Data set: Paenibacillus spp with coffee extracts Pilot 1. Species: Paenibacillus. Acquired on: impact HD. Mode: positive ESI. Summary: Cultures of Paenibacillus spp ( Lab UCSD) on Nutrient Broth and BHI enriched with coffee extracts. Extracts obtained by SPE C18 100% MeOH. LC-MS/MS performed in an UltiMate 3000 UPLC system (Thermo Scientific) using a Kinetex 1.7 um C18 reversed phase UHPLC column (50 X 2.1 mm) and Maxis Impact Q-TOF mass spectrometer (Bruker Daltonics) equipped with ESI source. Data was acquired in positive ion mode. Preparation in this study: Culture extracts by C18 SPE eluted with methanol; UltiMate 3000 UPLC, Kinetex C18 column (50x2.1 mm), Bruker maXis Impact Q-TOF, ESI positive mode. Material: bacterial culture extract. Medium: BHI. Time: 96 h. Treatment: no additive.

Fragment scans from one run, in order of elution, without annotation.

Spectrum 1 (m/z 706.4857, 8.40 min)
706.4864	100
703.9716	2
703.7274	2
703.4738	1
688.1426	2
687.8066	7
687.4738	15
687.1391	26
686.8027	27
686.1354	1
664.4577	3
663.4578	6
608.3912	2
607.3914	7
552.3345	2
551.3286	5
496.2657	1
495.2583	2

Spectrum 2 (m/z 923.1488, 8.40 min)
923.1481	100
921.6252	3
921.2960	5
920.9653	10
920.6326	11
920.2968	8
919.9631	2
901.9526	3
901.6154	7
901.2823	9
900.9499	5
871.9345	2
867.9239	3
867.5910	5
867.2608	7
866.9269	7
866.5993	2
803.5596	2
803.2190	3
802.8895	2
685.4376	3
157.0941	2

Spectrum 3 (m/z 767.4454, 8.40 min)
765.8527	5
765.5195	11
765.1900	13
764.8560	9
706.8200	8
706.4854	11
706.1482	9
687.4495	13
687.1364	8
686.8035	6
686.4417	54
685.4387	100
102.0899	7

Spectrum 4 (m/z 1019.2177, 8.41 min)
1019.2169	100
1017.7055	5
1017.3553	3
1017.0284	1
999.0308	1
998.3440	1
969.6655	1
964.9930	1
964.6564	2
964.3130	2
936.3043	1
935.3074	2
934.9659	1
924.1525	1
922.6476	2
901.9538	1
901.6151	2
901.2812	1
886.2681	1
802.8976	1
685.4517	1
186.1007	1

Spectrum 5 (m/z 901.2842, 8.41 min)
901.2835	100
898.6011	4
881.9326	6
871.9352	4
853.5770	5
853.2495	5
852.9202	7
852.5851	13
852.2551	9
841.9247	4
838.2468	4
822.9073	5
822.5689	7
822.2419	5
803.8951	4
803.5551	8
803.2225	10
686.8005	6
686.4456	4
685.4404	5
240.9467	10
172.9522	6

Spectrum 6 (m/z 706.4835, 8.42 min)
706.4827	100
703.7164	1
703.4669	1
703.2198	1
688.1353	2
687.8046	5
687.4709	12
687.1358	23
686.8007	28
686.4572	1
664.4548	2
663.4536	5
608.3938	2
607.3885	5
552.3283	2
551.3263	4
495.2608	3

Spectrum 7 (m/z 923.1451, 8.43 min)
923.1436	100
921.6195	3
921.2924	8
920.9628	10
920.6260	14
920.2918	10
919.9613	2
919.6263	2
901.9503	3
901.6175	6
901.2802	10
900.9460	4
867.9238	3
867.5939	4
867.2585	6
866.9229	6
866.5916	2
803.2209	4
802.8832	2
687.1371	2
685.4359	2
157.0939	2

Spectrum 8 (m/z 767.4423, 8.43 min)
765.8563	4
765.5192	9
765.1855	11
764.8528	12
707.1536	5
706.8172	10
706.4824	14
706.1478	11
687.4452	11
687.1359	9
686.8002	9
686.4395	48
685.4362	100

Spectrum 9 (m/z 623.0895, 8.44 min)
623.0885	100
621.4239	3
539.9977	3
477.9926	1
429.2793	1
387.2533	1
177.0925	1
158.0984	1
157.0946	4

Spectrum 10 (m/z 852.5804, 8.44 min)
852.5812	51
823.2299	5
822.9017	11
822.5682	11
822.2349	10
804.2212	4
803.8880	11
803.5536	19
803.2208	22
802.8865	17
687.4426	11
686.4399	52
685.4365	100

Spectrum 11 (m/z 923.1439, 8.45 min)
923.1437	100
921.6325	4
921.2977	6
920.9595	10
920.6246	12
920.2914	9
919.9704	2
901.9428	3
901.6089	4
901.2756	6
900.9403	5
872.2635	2
871.5983	2
867.9250	2
867.5911	3
867.2560	4
866.9221	4
803.5564	2
803.2203	3
802.8859	2
685.4354	2
157.0930	2

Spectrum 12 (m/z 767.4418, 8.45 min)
765.5179	9
765.1867	7
764.8512	7
707.1552	5
706.8170	10
706.4821	15
706.1464	13
687.4464	11
687.1349	8
686.8008	7
686.4378	46
685.4364	100
102.0903	5

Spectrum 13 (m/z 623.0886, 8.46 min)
623.0869	100
621.4075	2
619.9256	1
619.4142	1
609.0660	1
608.7509	1
540.0038	2
455.9741	1
254.9643	1
157.0927	1

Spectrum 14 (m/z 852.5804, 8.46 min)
852.5835	67
823.2379	7
822.9045	11
822.5693	16
822.2362	12
804.2269	5
803.8906	13
803.5526	18
803.2226	25
802.8853	21
687.4410	13
686.4399	63
685.4368	100
186.9690	4

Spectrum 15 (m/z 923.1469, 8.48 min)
923.1461	100
921.6311	5
921.2977	8
920.9625	12
920.6296	12
920.2947	11
919.9604	3
919.6220	2
902.2792	2
901.9512	4
901.6130	7
901.2848	8
900.9454	4
871.5943	2
867.5951	3
867.2545	3
866.9258	3
803.5586	2
803.2233	3
802.8850	3
685.4382	2
157.0942	3

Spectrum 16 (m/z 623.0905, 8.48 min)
623.0897	100
621.4225	1
619.4377	1
540.0084	1
429.2752	1
386.8928	1
228.9622	1
157.0936	3
132.9560	1

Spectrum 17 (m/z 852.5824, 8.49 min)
852.5828	74
828.5649	4
823.2385	7
822.9036	16
822.5670	25
822.2350	21
806.0364	8
805.7913	4
805.5458	5
804.5555	4
804.2241	6
803.8885	15
803.5566	29
803.2217	29
802.8891	24
687.4485	16
687.1354	5
686.8039	5
686.4413	47
685.4377	100
186.9711	6

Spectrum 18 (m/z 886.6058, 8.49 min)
886.6063	100
867.5928	6
867.2534	5
866.9229	6
842.8196	4
842.3210	6
841.5675	5
838.2405	5
837.9117	5
837.5662	6
828.2243	5
823.5682	4
823.2343	9
822.9039	17
822.5701	18
822.2375	10
804.5599	5
804.2148	8
803.8900	10
803.5568	15
803.2241	23
802.8900	19

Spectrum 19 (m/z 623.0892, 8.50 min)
623.0891	100
621.4160	2
619.9133	1
619.4345	1
613.9555	1
608.7283	1
540.0049	1
353.2234	1
295.1744	1
228.9575	1
215.1425	1
172.9535	2
157.0942	1
104.9557	2

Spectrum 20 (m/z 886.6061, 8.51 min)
886.6063	100
883.5777	4
867.5847	9
866.9308	4
866.5846	4
842.0609	4
841.5807	3
837.9006	5
837.5698	5
823.2358	8
822.9061	15
822.5718	13
822.2319	9
804.2229	4
803.8906	9
803.5553	16
803.2226	18
802.8859	18
706.4857	4
706.1519	5
687.1371	7
686.8022	4

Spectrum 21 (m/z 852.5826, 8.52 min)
852.5821	100
828.8929	7
828.5631	8
823.5709	7
823.2396	19
822.9054	35
822.5698	36
822.2344	34
806.0524	7
805.7921	11
805.5411	11
804.2233	9
803.8863	22
803.5571	53
803.2233	56
802.8903	51
799.5417	8
706.1498	7
687.4548	12
686.8017	10
686.4418	31
685.4384	70

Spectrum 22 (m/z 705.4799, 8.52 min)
705.4792	100
703.7214	10
703.4736	11
703.2233	11
702.9687	6
702.4742	6
702.1502	9
701.8184	8
687.8048	13
687.4717	36
687.1361	58
686.8033	59
663.4518	7
607.3893	12
551.3212	8
467.3033	5
447.2886	6
438.2828	5
409.2574	6
389.2433	6
380.2402	4
117.0568	5

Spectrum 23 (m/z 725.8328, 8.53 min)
725.8329	27
706.8183	8
706.4859	14
706.1499	14
687.4441	12
686.4420	47
685.4384	100

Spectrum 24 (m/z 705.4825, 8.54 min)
705.4786	100
703.9736	8
703.7155	11
703.4745	12
703.2310	9
702.9719	6
702.1430	8
701.8097	6
687.8071	12
687.4724	35
687.1363	50
686.8026	46
663.4539	8
607.3918	11
563.3779	8
551.3290	8
525.3489	5
496.3269	6
467.3025	7
447.2863	7
389.2415	7
380.2382	6

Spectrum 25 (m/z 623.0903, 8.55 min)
623.0894	100
621.4116	8
620.0840	2
619.7525	3
619.4492	2
609.0695	2
559.5159	4
558.0125	3
539.9991	4
477.9858	2
268.9853	2
254.9762	2
228.9638	2
196.9677	3
186.9691	3
172.9504	3
157.0928	3
104.9542	3

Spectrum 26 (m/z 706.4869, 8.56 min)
706.4860	100
703.7191	1
703.4738	1
703.2261	1
687.8054	1
687.4710	3
687.1368	4
686.8019	5
607.3923	1
505.3286	1
496.3259	1
467.3031	1
447.2873	1
438.2797	1
409.2587	1
389.2414	1
186.0975	1
117.0555	1

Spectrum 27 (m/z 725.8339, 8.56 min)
725.8337	46
707.1537	5
706.8184	11
706.4869	20
706.1502	21
687.4475	11
686.4420	48
685.4392	100

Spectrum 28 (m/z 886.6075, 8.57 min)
886.6084	100
883.5876	4
867.8314	4
867.5941	5
845.5750	4
842.5706	5
842.3141	5
838.2370	4
837.9120	7
837.5768	9
828.5615	6
823.2390	8
822.9031	10
822.5712	17
822.2361	9
803.8945	9
803.5564	14
803.2243	16
802.8864	12
706.8162	4
706.4828	7
706.1453	4

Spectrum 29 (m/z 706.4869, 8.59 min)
706.4865	100
703.4766	1
703.2294	1
702.9749	1
687.8112	1
687.4695	1
687.1381	2
686.8027	3
551.3320	1
505.3346	1
496.3311	1
467.3048	1
447.2892	1
438.2834	1
409.2576	1
389.2466	1
380.2343	1
186.0992	1
175.1083	1
117.0564	1

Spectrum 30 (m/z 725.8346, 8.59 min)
725.8345	73
707.4857	4
707.1561	7
706.8230	14
706.4875	23
706.1520	29
687.4469	10
686.4426	47
685.4387	100

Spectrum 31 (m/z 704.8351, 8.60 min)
703.2227	52
702.9788	50
702.1504	33
701.8120	38
701.4816	55
687.4739	62
687.1375	79
686.8040	100
679.4582	37
663.4504	31
607.3917	39
563.3755	31
551.3255	29
525.3470	34
467.3027	41
447.2887	31
438.2829	55
409.2585	57
389.2423	42
313.1892	32
186.0974	32
117.0567	53

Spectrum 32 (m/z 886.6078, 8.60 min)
886.6055	100
868.0984	5
867.8404	5
856.9266	5
842.3147	5
842.0731	6
838.2416	6
837.9060	9
837.5759	8
823.9116	5
823.2382	11
822.9078	13
822.5720	22
822.2427	10
805.7941	5
803.8878	11
803.5592	16
803.2226	13
802.8884	14
706.8171	5
706.4911	11
706.1501	8

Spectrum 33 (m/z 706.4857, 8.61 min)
706.4849	100
703.4745	1
703.2219	1
687.4742	1
687.1373	1
686.8034	1
496.3249	1
467.3051	1
447.2863	1
438.2841	1
409.2569	1
389.2405	1
380.2370	1
186.0983	1
175.1067	1
117.0564	1

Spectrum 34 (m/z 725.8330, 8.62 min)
725.8329	100
707.4879	4
707.1519	9
706.8198	17
706.4852	32
706.1512	35
687.4457	11
686.4416	44
685.4380	100

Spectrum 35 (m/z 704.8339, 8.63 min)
703.2192	94
702.9691	85
701.8116	72
701.4765	57
687.1373	100
686.8016	77
685.7113	45
679.4636	48
563.3796	46
559.5125	50
554.3710	49
525.3475	62
505.3316	53
467.3027	86
447.2868	61
438.2825	84
409.2577	83
389.2430	97
380.2388	61
186.1002	60
175.1057	56
117.0573	59

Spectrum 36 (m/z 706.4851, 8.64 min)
706.4848	100
703.4741	1
703.4287	1
686.8068	1
679.4597	1
467.3042	1
447.2854	1
438.2807	1
409.2574	1
389.2427	1
380.2364	1
175.1049	1
117.0558	1

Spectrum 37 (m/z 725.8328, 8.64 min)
725.8326	100
707.4879	4
707.1539	8
706.8190	14
706.4842	29
706.1498	28
687.4453	7
686.4412	34
685.4370	74

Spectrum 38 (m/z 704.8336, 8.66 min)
703.2230	100
702.9647	50
701.8108	54
701.4747	53
687.1368	37
686.7996	42
679.4656	44
641.4344	42
621.4213	45
525.3464	46
505.3354	39
496.3249	57
467.3014	70
447.2903	55
438.2781	45
409.2615	65
389.2404	59
380.2346	51
313.1844	44
186.1005	62
175.1066	45
117.0567	59

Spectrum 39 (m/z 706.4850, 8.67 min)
706.4847	100
703.4734	1
703.4299	1
703.2270	1
496.3259	1
467.3036	1
447.2865	1
438.2783	1
409.2573	1
389.2428	1
186.0975	1
175.1066	1
117.0565	1

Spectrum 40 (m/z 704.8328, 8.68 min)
703.2270	100
702.9731	67
701.8181	70
701.4757	79
679.4625	50
621.4188	74
583.3934	49
563.3732	55
554.8682	51
554.3684	59
525.8483	63
525.3450	57
505.3314	78
467.3035	58
447.2892	77
438.2810	93
409.2598	65
389.2419	63
380.2354	72
313.1839	53
186.0984	72
117.0572	58

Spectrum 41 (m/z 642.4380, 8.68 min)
642.4381	100
640.4281	1
639.4051	1
628.4200	2
561.5247	1
560.5208	3
559.5186	7
429.2681	1
215.1440	1
186.9700	1
177.0883	1
157.0944	2
104.9542	1

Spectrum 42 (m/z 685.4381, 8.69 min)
685.4372	100
661.7880	1
661.4500	1

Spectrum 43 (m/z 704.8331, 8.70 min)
703.2218	100
702.9692	39
701.8132	37
701.4751	52
679.4635	35
621.4163	46
563.3740	37
525.3451	36
505.3301	49
496.3256	44
467.3032	99
447.2859	64
438.7812	35
438.2853	57
409.2584	67
389.2393	68
380.2370	59
351.2126	36
331.1987	31
215.1220	32
186.0999	41
117.0564	58

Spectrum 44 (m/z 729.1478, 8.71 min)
727.1702	6
726.8350	16
726.5014	40
726.1666	87
725.8315	100
725.4972	51
707.4877	4
707.1536	11
706.8188	23
706.4854	41
706.1506	39
687.4431	6
686.4408	28
685.4376	54

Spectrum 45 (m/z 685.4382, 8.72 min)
685.4374	100
661.4520	1

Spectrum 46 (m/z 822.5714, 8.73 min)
822.5710	100
821.0471	2
820.8032	4
820.5510	9
820.3049	9
820.0533	9
819.8061	6
819.5563	4
819.2278	3
818.8925	3
805.7856	2
804.2302	2
803.8911	5
803.5571	8
803.2247	11
802.8892	10
784.0302	2
783.7739	2
783.5276	2
706.8162	3
706.4817	5
706.1494	3

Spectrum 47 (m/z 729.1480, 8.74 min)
727.1689	6
726.8347	18
726.5013	39
726.1666	91
725.8322	100
725.4979	51
707.4880	5
707.1537	9
706.8182	23
706.4849	35
706.1498	33
687.4448	6
686.4403	27
685.4377	48

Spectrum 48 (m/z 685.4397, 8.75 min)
685.4390	100
661.7793	1
661.4512	1
519.2621	1

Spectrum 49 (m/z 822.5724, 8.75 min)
822.5717	100
821.0516	3
820.7989	4
820.5504	7
820.3038	8
820.0522	8
819.8021	6
819.5574	5
819.2338	2
818.8945	3
805.7868	2
803.8911	3
803.5586	5
803.2250	8
802.8871	8
783.7782	3
783.5307	2
769.5235	2
725.8301	2
725.4988	2
706.8176	2
706.4846	3

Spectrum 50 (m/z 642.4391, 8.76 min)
642.4385	100
640.4245	1
639.4196	1
639.1133	2
560.5160	4
559.5139	10
371.2320	2
254.9630	2
228.9571	1
209.9229	2
157.0942	3
104.9560	2

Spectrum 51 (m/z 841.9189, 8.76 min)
841.9200	100
838.9058	8
838.5790	15
838.2440	20
837.9153	9
823.5756	10
823.2401	20
822.9053	31
822.5724	44
822.2394	35
795.2878	6
795.0355	7
794.7857	9
794.5393	5
784.2059	5
783.5312	5
726.1685	6
725.8320	8
725.4996	8
706.8182	6
706.4904	11
706.1478	7

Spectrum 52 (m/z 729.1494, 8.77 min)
727.1697	6
726.8372	18
726.5013	39
726.1674	85
725.8330	100
725.4987	51
707.1542	7
706.8188	16
706.4849	24
706.1503	24
687.4462	5
686.4418	22
685.4379	40

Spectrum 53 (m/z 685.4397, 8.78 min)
685.4395	100
662.1245	1
661.7868	1
661.4636	1
186.9721	1

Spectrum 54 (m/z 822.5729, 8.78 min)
822.5724	100
821.0525	3
820.8026	4
820.5521	7
820.3027	9
820.0566	7
819.8060	6
819.5577	4
819.2322	3
818.8915	3
818.5601	2
803.8934	3
803.5577	4
803.2228	7
802.8937	5
784.0296	2
783.7769	3
783.5222	2
769.5255	2
706.8254	2
706.4880	2
706.1537	3

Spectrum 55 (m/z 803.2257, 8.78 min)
803.2241	100
799.5388	2
784.2791	3
784.0365	4
783.7805	6
783.5241	5
783.2848	3
758.7618	5
758.5089	5
758.2546	8
758.0121	4
745.5135	5
745.1824	8
744.8479	6
744.5076	3
740.5075	2
726.1691	4
725.8346	7
725.4986	5
706.8183	4
706.4816	4
706.1515	3

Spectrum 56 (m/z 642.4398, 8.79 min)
642.4396	100
628.4117	1
622.6663	2
619.1664	1
577.4890	1
561.5369	2
560.5211	7
559.5197	11
527.3505	2
429.2727	1
196.9697	2
176.0455	2
157.0908	2
104.9562	1
99.0405	2

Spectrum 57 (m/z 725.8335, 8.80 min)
725.8329	100
722.2333	2
707.1531	2
706.8198	5
706.4848	7
706.1513	7
687.4442	3
686.4412	13
685.4376	31

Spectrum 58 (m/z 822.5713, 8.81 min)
822.5706	100
821.0496	4
820.7990	4
820.5533	9
820.3021	7
820.0544	7
819.8058	6
819.5546	5
819.2269	3
818.8948	4
803.8931	2
803.5541	4
803.2236	5
802.8890	5
784.0267	2
783.7791	2
783.5295	2
769.5258	1
725.8290	2
725.5015	1
706.4877	2
447.2867	2

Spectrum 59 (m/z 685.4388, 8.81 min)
685.4379	100
662.1199	1
661.7823	1
661.4510	1

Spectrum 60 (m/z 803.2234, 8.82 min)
803.2222	100
784.2795	5
784.0280	8
783.7787	7
783.5253	8
783.2817	3
758.7543	5
758.5123	6
758.2591	9
758.0106	6
745.8508	5
745.5148	9
745.1816	13
744.8474	14
744.5052	4
740.5092	3
726.4995	3
726.1664	5
725.8317	7
725.4958	9
706.8144	3
706.1567	4
